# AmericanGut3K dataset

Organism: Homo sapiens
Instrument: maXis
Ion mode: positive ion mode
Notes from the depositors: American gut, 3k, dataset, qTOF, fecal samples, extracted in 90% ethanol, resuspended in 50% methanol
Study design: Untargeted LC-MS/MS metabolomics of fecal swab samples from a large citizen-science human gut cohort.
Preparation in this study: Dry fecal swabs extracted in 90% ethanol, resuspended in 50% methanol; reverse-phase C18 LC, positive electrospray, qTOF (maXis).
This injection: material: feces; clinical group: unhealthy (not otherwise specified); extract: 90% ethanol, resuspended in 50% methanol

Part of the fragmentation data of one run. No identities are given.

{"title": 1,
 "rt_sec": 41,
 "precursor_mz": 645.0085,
 "peak_mz": [107.961,264.067,276.019,369.002,405.896,428.177,448.840,470.062,515.106,517.943,532.923,563.875,589.006,597.927,607.428,623.063,629.013],
 "intensity": [2758,2586,1725,2327,1811,9999,1379,2327,1897,1465,1725,1465,2758,1465,1379,2070,2327]}

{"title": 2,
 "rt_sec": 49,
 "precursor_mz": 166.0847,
 "peak_mz": [84.960,103.053,120.079,131.047,149.058,166.085],
 "intensity": [1283,454,9999,323,497,4990]}

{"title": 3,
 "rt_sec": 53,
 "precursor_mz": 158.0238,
 "peak_mz": [97.027,106.992,111.972,117.931,119.012,125.002,128.954,134.990,135.942,142.982,146.960,158.027],
 "intensity": [536,3833,1072,804,858,2198,911,1153,590,804,885,9999]}

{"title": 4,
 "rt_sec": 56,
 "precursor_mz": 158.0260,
 "peak_mz": [90.943,106.993,115.961,116.978,117.931,125.003,127.061,129.066,133.975,135.022,139.115,139.961,140.066,158.027],
 "intensity": [516,1805,674,933,476,2440,436,397,555,615,615,337,436,9999]}

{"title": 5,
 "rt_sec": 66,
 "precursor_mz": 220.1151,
 "peak_mz": [87.080,90.053,154.997,178.950,184.098,193.108,195.970,203.114,218.076,220.118],
 "intensity": [1049,2656,754,721,918,885,655,984,721,9999]}

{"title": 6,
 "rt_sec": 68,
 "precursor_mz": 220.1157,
 "peak_mz": [87.046,87.101,90.053,98.022,131.073,142.086,166.086,174.921,184.093,195.948,202.108,220.116],
 "intensity": [881,691,1761,1321,597,2610,1195,723,3332,660,2737,9999]}

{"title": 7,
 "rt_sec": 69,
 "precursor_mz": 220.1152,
 "peak_mz": [90.053,124.075,158.079,175.086,184.084,185.070,193.116,193.911,202.100,203.140,220.117],
 "intensity": [3496,629,547,492,655,929,1366,519,1666,601,9999]}

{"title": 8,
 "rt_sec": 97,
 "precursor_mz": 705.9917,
 "peak_mz": [228.909,266.909,283.076,372.390,375.838,459.946,500.853,508.875,527.334,605.956,622.018,631.898,643.960,644.014,645.019,646.004,649.841,698.473],
 "intensity": [756,721,790,1168,687,859,721,721,893,687,1649,825,756,9999,687,1512,825,756]}

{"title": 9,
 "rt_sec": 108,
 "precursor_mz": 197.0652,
 "peak_mz": [95.086,109.065,122.945,124.035,124.990,140.044,141.043,149.074,151.109,154.929,179.088,185.919,197.068],
 "intensity": [683,561,536,634,683,561,536,1146,512,585,585,1097,9999]}

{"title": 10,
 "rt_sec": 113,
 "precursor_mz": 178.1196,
 "peak_mz": [119.049,130.996,158.958,178.122],
 "intensity": [3515,829,437,9999]}

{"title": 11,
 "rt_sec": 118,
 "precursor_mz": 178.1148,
 "peak_mz": [99.007,119.045,125.964,128.951,143.972,154.035,159.932],
 "intensity": [3704,9999,8887,5924,3888,4072,5184]}

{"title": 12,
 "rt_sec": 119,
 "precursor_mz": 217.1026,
 "peak_mz": [131.002,136.927,143.997,168.919,174.083,199.087,217.102],
 "intensity": [590,778,1019,536,617,536,9999]}

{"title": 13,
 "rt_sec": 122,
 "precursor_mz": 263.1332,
 "peak_mz": [173.050,202.970,208.096,210.962,221.027,261.128],
 "intensity": [1399,1300,2399,1600,1050,9999]}

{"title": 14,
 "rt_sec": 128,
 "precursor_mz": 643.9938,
 "peak_mz": [133.031,233.994,257.090,319.122,347.373,376.825,399.854,417.090,427.147,427.710,444.921,452.497,501.136,514.960,526.812,608.630,641.011,641.095],
 "intensity": [7000,6400,5599,4601,6199,4601,4400,4001,6199,4802,5000,5201,4202,4001,4802,5800,9999,4601]}

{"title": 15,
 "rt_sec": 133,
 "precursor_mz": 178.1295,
 "peak_mz": [82.043,91.053,132.001,155.078,172.956],
 "intensity": [9999,5000,5227,8863,6590]}

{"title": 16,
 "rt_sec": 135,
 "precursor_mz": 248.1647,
 "peak_mz": [95.084,113.056,114.053,121.098,124.089,131.082,162.091,167.032,186.088,186.982,214.040,214.122,217.022,232.134,233.140,248.166],
 "intensity": [828,859,613,705,1319,920,705,798,3344,583,859,1135,798,736,1687,9999]}

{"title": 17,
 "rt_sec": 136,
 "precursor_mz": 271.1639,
 "peak_mz": [133.068,138.047,154.099,155.087,162.089,164.145,185.041,198.089,198.893,200.089,206.058,210.098,231.038,253.126,253.154,266.980,271.162],
 "intensity": [633,724,746,679,475,588,746,362,633,543,543,1041,520,792,407,498,9999]}

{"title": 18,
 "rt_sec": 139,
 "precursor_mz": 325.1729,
 "peak_mz": [103.037,132.080,166.938,174.985,179.052,180.100,183.171,189.101,191.086,207.113,214.183,248.979,265.099,265.126,291.052,309.112,311.137,325.175],
 "intensity": [2605,678,657,868,1017,657,657,868,1017,3198,699,1059,720,826,1080,805,911,9999]}

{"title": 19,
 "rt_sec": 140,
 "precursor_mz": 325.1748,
 "peak_mz": [103.073,111.075,113.094,122.047,137.068,161.105,182.122,184.140,189.091,191.093,206.996,207.113,208.109,247.079,265.123,283.926,323.171,325.175],
 "intensity": [1065,1036,947,740,917,651,651,680,1095,799,621,2367,769,562,917,799,1124,9999]}

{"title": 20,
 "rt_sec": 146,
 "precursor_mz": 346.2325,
 "peak_mz": [89.059,90.060,133.086,134.087,177.110,178.114,221.135,239.148,283.170,327.200,328.204,329.206,344.229],
 "intensity": [3540,329,3513,710,1142,309,340,323,353,9999,3398,748,806]}

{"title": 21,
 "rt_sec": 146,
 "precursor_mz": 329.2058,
 "peak_mz": [87.042,89.059,90.063,133.085,151.093,172.939,177.110,195.123,221.145,222.133,225.063,239.145,281.059,283.134,283.173,316.125,327.200,329.206],
 "intensity": [456,5566,825,7821,357,394,3486,616,468,394,357,1317,370,394,1133,443,9999,887]}

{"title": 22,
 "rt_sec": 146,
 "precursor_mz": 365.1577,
 "peak_mz": [305.154,363.161,365.157],
 "intensity": [742,9999,1847]}

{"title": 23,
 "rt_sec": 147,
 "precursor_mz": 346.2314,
 "peak_mz": [89.059,133.085,134.086,177.110,221.141,283.174,327.199,328.204,329.208,344.225],
 "intensity": [3960,2883,425,1820,499,365,9999,2800,548,341]}

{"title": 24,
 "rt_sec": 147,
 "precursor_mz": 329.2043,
 "peak_mz": [89.058,90.061,133.084,134.089,177.112,178.114,185.081,191.117,209.124,220.133,221.139,239.158,283.173,316.098,327.155,327.200,329.209],
 "intensity": [9999,1777,8241,986,2048,715,309,357,309,309,638,502,1102,435,522,9389,357]}

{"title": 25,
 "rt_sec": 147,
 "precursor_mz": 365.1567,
 "peak_mz": [305.155,363.161,365.160],
 "intensity": [1326,9999,752]}

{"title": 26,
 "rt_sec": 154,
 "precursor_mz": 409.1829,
 "peak_mz": [349.183,407.188,409.182],
 "intensity": [1516,9999,2697]}

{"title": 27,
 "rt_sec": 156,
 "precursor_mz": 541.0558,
 "peak_mz": [156.011,157.014,158.007,271.031,272.034,273.028],
 "intensity": [5644,413,391,9999,1383,517]}

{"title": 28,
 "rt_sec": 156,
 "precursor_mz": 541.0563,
 "peak_mz": [156.010,271.030,272.029,273.026],
 "intensity": [4499,9999,1194,582]}

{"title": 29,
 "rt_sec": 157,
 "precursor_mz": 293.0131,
 "peak_mz": [81.069,155.108,156.006,166.092,195.052,206.117,238.079,239.125,249.875,256.210,264.178,270.979,272.035,273.153,280.080,293.010],
 "intensity": [657,452,698,472,513,411,513,595,390,370,370,513,718,431,821,9999]}

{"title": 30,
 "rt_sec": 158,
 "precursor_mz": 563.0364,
 "peak_mz": [84.075,133.085,165.871,293.012,293.120,294.014,295.005,297.133,299.046,311.035,412.899,438.130,480.943,481.261,551.250,561.315],
 "intensity": [334,507,433,9999,322,1584,1745,309,433,322,408,384,309,718,446,334]}

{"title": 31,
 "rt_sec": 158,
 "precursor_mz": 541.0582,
 "peak_mz": [108.044,156.009,157.017,175.007,177.975,271.030,271.115,272.030,275.024,293.018,313.048,333.167,334.048,362.042,395.158,454.440,459.281,539.289],
 "intensity": [720,3999,640,933,800,9999,746,960,826,640,853,773,746,1040,720,933,666,773]}

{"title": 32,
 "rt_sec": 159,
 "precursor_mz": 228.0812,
 "peak_mz": [107.081,121.100,123.079,130.065,153.056,154.065,155.059,165.019,167.061,181.075,182.079,199.058,199.085,209.072,228.078],
 "intensity": [470,489,620,507,395,1730,526,677,620,6430,977,413,9999,3044,1672]}

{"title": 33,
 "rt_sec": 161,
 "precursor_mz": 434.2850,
 "peak_mz": [89.059,133.085,177.111,221.138,415.252,416.256,417.258,432.279],
 "intensity": [3564,3942,1616,476,9999,2043,412,2912]}

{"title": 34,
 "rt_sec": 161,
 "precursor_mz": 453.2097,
 "peak_mz": [80.950,86.099,160.077,183.080,191.039,260.970,265.105,304.127,334.850,353.688,363.151,423.070,435.214,435.295,444.678,450.224,451.221,453.213],
 "intensity": [926,1296,1111,864,1357,864,926,895,833,1111,1019,833,1049,1049,864,1512,3396,9999]}

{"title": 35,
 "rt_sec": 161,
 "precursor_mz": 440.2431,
 "peak_mz": [437.234,438.238],
 "intensity": [7280,9999]}

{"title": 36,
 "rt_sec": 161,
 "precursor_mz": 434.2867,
 "peak_mz": [89.059,133.085,177.111,221.138,327.200,415.252,416.257,417.256,432.279,434.283],
 "intensity": [3281,3371,2291,609,316,9999,2705,592,3598,312]}

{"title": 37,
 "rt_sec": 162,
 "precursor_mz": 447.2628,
 "peak_mz": [87.042,89.058,103.039,131.070,133.085,147.065,177.110,191.091,221.136,235.114,341.177,383.228,393.212,429.172,429.231,430.236,431.237,447.262],
 "intensity": [831,3132,4118,1005,2868,1479,1369,785,530,621,666,1014,950,575,9999,3232,594,1059]}

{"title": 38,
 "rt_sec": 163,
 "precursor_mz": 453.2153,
 "peak_mz": [393.210,394.215,451.214,453.212],
 "intensity": [1252,401,9999,1011]}

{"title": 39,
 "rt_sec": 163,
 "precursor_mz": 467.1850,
 "peak_mz": [279.993,311.048,349.181,350.187,363.195,407.183,408.198,411.156,465.195,467.192],
 "intensity": [329,308,318,380,359,1211,698,359,9999,2309]}

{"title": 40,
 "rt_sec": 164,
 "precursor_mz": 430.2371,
 "peak_mz": [87.043,89.058,103.037,131.069,133.086,138.133,155.065,175.096,177.112,207.122,221.139,265.168,327.190,344.104,411.228,415.256,416.260,430.243],
 "intensity": [2719,8295,8349,1593,8432,1318,1236,1236,3325,1483,1181,2280,1126,1126,1867,9999,1181,1676]}

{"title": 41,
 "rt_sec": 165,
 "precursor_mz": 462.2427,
 "peak_mz": [87.040,103.038,104.042,133.085,147.065,147.100,177.113,191.089,207.120,235.115,323.164,341.180,397.208,407.187,443.209,444.214,460.176,460.236],
 "intensity": [698,9999,864,1948,2009,948,698,3479,698,1523,1190,804,3122,3708,5214,1546,713,6655]}

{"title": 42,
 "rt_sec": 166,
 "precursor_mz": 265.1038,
 "peak_mz": [85.061,99.082,185.098,196.024,218.060,231.122,233.048,244.053,246.075,257.000,257.064,263.237,265.102],
 "intensity": [937,625,719,687,687,1250,594,1031,594,594,656,562,9999]}

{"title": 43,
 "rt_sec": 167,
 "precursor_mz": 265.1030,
 "peak_mz": [153.885,175.090,187.038,195.969,200.109,219.874,229.055,249.124,265.104],
 "intensity": [460,517,460,517,709,575,843,479,9999]}

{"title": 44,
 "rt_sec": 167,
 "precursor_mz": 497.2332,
 "peak_mz": [194.117,220.084,253.140,359.257,437.242,494.212,495.242,497.239],
 "intensity": [336,417,458,356,1150,743,9999,2893]}

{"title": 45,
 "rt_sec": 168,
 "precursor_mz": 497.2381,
 "peak_mz": [437.235,495.240,497.237],
 "intensity": [1318,9999,1280]}

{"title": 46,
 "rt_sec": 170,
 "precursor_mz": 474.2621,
 "peak_mz": [87.042,89.059,90.060,103.037,107.059,133.085,147.065,167.909,177.107,191.087,221.133,235.112,309.196,337.025,378.108,456.223,459.279,460.302],
 "intensity": [2988,4023,1061,2710,978,6703,1592,1061,2624,2123,978,2876,1983,1033,950,978,9999,1620]}

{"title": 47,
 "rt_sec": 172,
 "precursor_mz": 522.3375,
 "peak_mz": [89.059,133.084,177.111,178.115,221.136,265.164,503.306,504.308,505.309,520.333,522.336],
 "intensity": [3635,4267,2057,470,782,428,9999,2322,558,8241,725]}

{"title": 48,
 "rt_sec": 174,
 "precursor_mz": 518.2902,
 "peak_mz": [87.042,89.059,103.037,133.084,134.089,177.112,191.091,221.139,265.164,283.171,309.185,339.065,415.243,459.281,503.307,504.310,518.290],
 "intensity": [365,4770,1038,5117,331,1454,926,410,533,331,471,331,326,881,9999,1268,432]}

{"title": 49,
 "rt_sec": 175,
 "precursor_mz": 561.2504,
 "peak_mz": [166.057,177.110,240.905,257.053,274.082,309.128,349.158,358.109,438.171,457.174,476.075,479.241,499.210,503.134,503.204,542.832,559.723,561.253],
 "intensity": [983,618,562,759,843,1349,759,787,674,702,646,674,815,702,674,787,787,9999]}

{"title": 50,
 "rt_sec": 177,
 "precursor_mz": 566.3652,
 "peak_mz": [89.058,133.084,177.111,221.136,459.281,547.332,548.335,549.340,564.358,566.367],
 "intensity": [3891,3811,1286,481,313,5493,1488,400,9999,638]}

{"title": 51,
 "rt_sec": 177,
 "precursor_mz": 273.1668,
 "peak_mz": [117.071,133.084,152.997,156.009,156.040,172.077,177.109,182.987,184.157,251.080,271.156,273.164],
 "intensity": [576,1135,454,454,558,489,454,349,436,576,524,9999]}

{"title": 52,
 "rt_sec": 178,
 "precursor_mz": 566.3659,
 "peak_mz": [89.059,133.085,177.110,221.136,547.332,548.334,549.336,564.359,566.364],
 "intensity": [2185,2425,947,363,6249,1454,416,9999,752]}

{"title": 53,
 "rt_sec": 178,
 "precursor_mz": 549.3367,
 "peak_mz": [89.059,103.037,131.065,133.084,134.090,177.110,191.090,221.139,222.140,265.162,283.171,309.186,397.240,495.245,503.306,531.259,547.273,547.332],
 "intensity": [8525,1304,851,8749,884,3615,792,1839,517,923,465,976,530,904,570,1048,432,9999]}

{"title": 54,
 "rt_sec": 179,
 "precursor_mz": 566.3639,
 "peak_mz": [87.042,89.059,133.085,175.093,177.111,221.136,265.166,504.305,547.334,548.337,549.345,564.269,564.357,566.360],
 "intensity": [563,4191,2439,349,1626,342,434,331,7856,3405,651,522,9999,890]}

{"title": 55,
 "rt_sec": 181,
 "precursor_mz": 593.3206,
 "peak_mz": [87.042,89.059,103.038,133.085,177.111,191.093,219.118,235.114,265.161,309.187,397.244,529.286,539.273,547.345,575.294,576.297,591.358,593.328],
 "intensity": [1907,6081,7122,8402,4447,1193,947,1167,1453,1375,1232,1129,2373,1258,3022,1478,9999,2399]}

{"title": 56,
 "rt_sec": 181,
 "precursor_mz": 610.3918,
 "peak_mz": [89.058,133.085,177.111,221.135,591.358,592.358,608.385,610.391],
 "intensity": [3213,2944,1161,558,4328,1276,9999,623]}

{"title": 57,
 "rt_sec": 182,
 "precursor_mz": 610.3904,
 "peak_mz": [89.059,133.085,177.111,221.136,591.359,592.365,608.386,610.392],
 "intensity": [1882,2145,1057,306,4111,1249,9999,650]}

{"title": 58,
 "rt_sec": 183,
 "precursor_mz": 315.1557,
 "peak_mz": [89.054,133.082,141.122,147.092,166.094,188.100,207.054,230.041,233.072,242.102,249.118,267.033,267.171,277.096,279.093,307.179,307.678,315.155],
 "intensity": [1161,1090,640,640,2322,711,687,806,1256,640,711,663,735,1493,711,1398,663,9999]}

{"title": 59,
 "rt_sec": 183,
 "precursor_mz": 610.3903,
 "peak_mz": [87.042,89.058,90.062,133.084,134.088,177.110,239.147,591.359,592.361,593.365,608.387,610.389],
 "intensity": [510,2829,435,3794,344,1455,446,3542,810,558,9999,875]}

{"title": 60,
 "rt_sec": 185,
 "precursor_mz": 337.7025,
 "peak_mz": [89.058,110.060,130.892,133.085,144.075,166.091,171.131,177.120,188.106,200.126,211.052,214.116,246.136,251.079,294.841,301.148,321.120,329.663],
 "intensity": [8194,1523,1523,7097,9999,2001,1619,3000,3143,2001,1381,1523,1477,1667,1905,1905,2191,1429]}

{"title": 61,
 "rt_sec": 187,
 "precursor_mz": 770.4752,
 "peak_mz": [84.050,89.056,133.084,147.077,177.109,178.114,193.043,201.162,360.062,385.419,409.008,473.203,510.160,751.469,753.391,753.447,757.238,770.474],
 "intensity": [537,1053,5288,576,1471,756,596,735,596,656,576,676,596,696,756,1888,716,9999]}

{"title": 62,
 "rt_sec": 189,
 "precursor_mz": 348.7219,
 "peak_mz": [89.058,124.079,133.084,134.086,155.100,166.086,177.111,188.104,199.123,217.991,221.135,265.168,283.175,296.185,313.107,340.212,347.166,347.219],
 "intensity": [7890,2278,9999,1444,3945,1694,6918,2167,3999,1111,2110,1639,1111,1666,1139,5053,3610,1250]}

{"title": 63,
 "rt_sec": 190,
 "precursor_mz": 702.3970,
 "peak_mz": [119.079,201.026,259.116,293.078,372.992,378.868,406.142,409.013,443.132,508.799,547.074,588.120,644.008,699.174,699.363,699.451,700.321,702.398],
 "intensity": [225,209,209,209,225,201,209,201,209,193,321,257,201,418,305,313,265,9999]}

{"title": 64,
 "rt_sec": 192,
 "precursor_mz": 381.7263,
 "peak_mz": [89.058,90.061,133.083,134.092,144.077,145.016,166.090,177.111,178.112,199.127,210.117,211.093,221.138,222.149,232.126,340.957,351.205,373.214],
 "intensity": [9999,1972,3909,1523,2699,1626,3736,4705,1488,1834,2595,1729,2491,1557,1972,1419,2249,3217]}

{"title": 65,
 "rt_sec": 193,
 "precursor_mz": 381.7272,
 "peak_mz": [89.059,90.064,133.085,144.079,155.096,166.088,171.033,177.111,188.100,188.830,210.113,221.133,221.774,224.096,276.162,351.212,373.215,373.704],
 "intensity": [9999,2937,5873,1420,1122,4157,1089,5776,4851,1188,4555,1782,1089,1089,1683,2673,3564,1155]}

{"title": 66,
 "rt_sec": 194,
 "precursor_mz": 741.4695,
 "peak_mz": [87.042,89.058,131.071,133.085,135.086,177.115,236.123,373.075,391.258,393.099,422.169,603.205,604.855,605.805,609.216,723.421,724.435,741.463],
 "intensity": [2506,6239,953,4113,953,1171,872,926,1171,1117,953,899,981,899,899,4548,1743,9999]}

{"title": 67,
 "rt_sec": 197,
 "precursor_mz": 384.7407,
 "peak_mz": [80.053,87.040,89.059,102.066,124.077,133.083,135.099,146.091,155.099,174.167,177.054,177.112,199.127,221.138,327.202,359.042,363.109,383.154],
 "intensity": [1577,1277,9999,839,1916,2773,738,1577,4589,659,759,3154,1737,1038,918,1038,659,699]}

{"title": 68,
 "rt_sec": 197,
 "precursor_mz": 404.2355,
 "peak_mz": [89.058,103.040,130.062,133.083,144.078,166.089,177.111,178.111,188.099,210.113,221.141,232.135,254.137,254.164,309.815,375.197,395.223,395.730],
 "intensity": [9999,835,951,2854,2971,2272,2038,990,1185,1165,1398,854,1088,1106,738,718,5883,2272]}

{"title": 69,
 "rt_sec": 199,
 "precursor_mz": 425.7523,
 "peak_mz": [89.058,90.062,131.081,133.084,144.076,155.098,177.111,188.104,221.139,232.130,241.108,345.059,395.236,406.250,406.749,415.258,417.241,418.247],
 "intensity": [9999,1065,1243,7040,1893,2071,3225,4882,1835,3786,1183,1095,1153,2190,2248,2544,4763,1272]}

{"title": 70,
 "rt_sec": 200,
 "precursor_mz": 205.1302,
 "peak_mz": [144.099,147.014,161.055,171.039,178.117,185.037,189.098,194.045,197.130,203.042,205.129],
 "intensity": [287,347,227,383,1066,383,467,347,347,335,9999]}

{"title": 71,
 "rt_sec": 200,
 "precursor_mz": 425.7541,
 "peak_mz": [89.058,133.085,144.079,155.102,166.088,168.106,177.110,188.102,210.115,232.133,254.138,393.156,397.250,406.247,406.752,414.764,417.243,417.743],
 "intensity": [9999,2876,2315,1263,4841,1544,7367,6313,1473,1228,4350,1684,1333,4279,2386,1438,6664,3579]}

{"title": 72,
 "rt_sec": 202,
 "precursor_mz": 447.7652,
 "peak_mz": [89.058,133.085,144.079,146.093,166.089,177.115,188.101,210.114,221.139,232.127,254.137,276.153,428.268,428.761,436.779,439.253,439.757,440.257],
 "intensity": [9931,9999,2795,1212,2020,4563,3669,3164,2661,3181,1549,2575,1465,1650,1936,5117,3955,1330]}

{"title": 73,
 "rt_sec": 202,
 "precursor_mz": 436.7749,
 "peak_mz": [80.054,89.058,133.085,134.088,155.097,166.087,175.151,177.110,188.103,199.126,210.115,221.140,232.129,265.167,309.112,415.264,429.292,435.223],
 "intensity": [2419,9774,8388,1548,2484,1645,1516,9999,1936,3064,2193,2517,2678,3000,1548,1451,1548,2710]}

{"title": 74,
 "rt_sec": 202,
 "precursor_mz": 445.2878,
 "peak_mz": [89.059,133.084,177.111,178.116,188.102,195.116,199.125,210.117,221.134,232.126,233.097,243.154,428.258,428.295,428.761,436.778,437.281,439.258],
 "intensity": [9999,6703,4006,1499,2315,1662,2125,1826,2315,1581,1553,1553,3569,1499,2724,2861,1798,4768]}
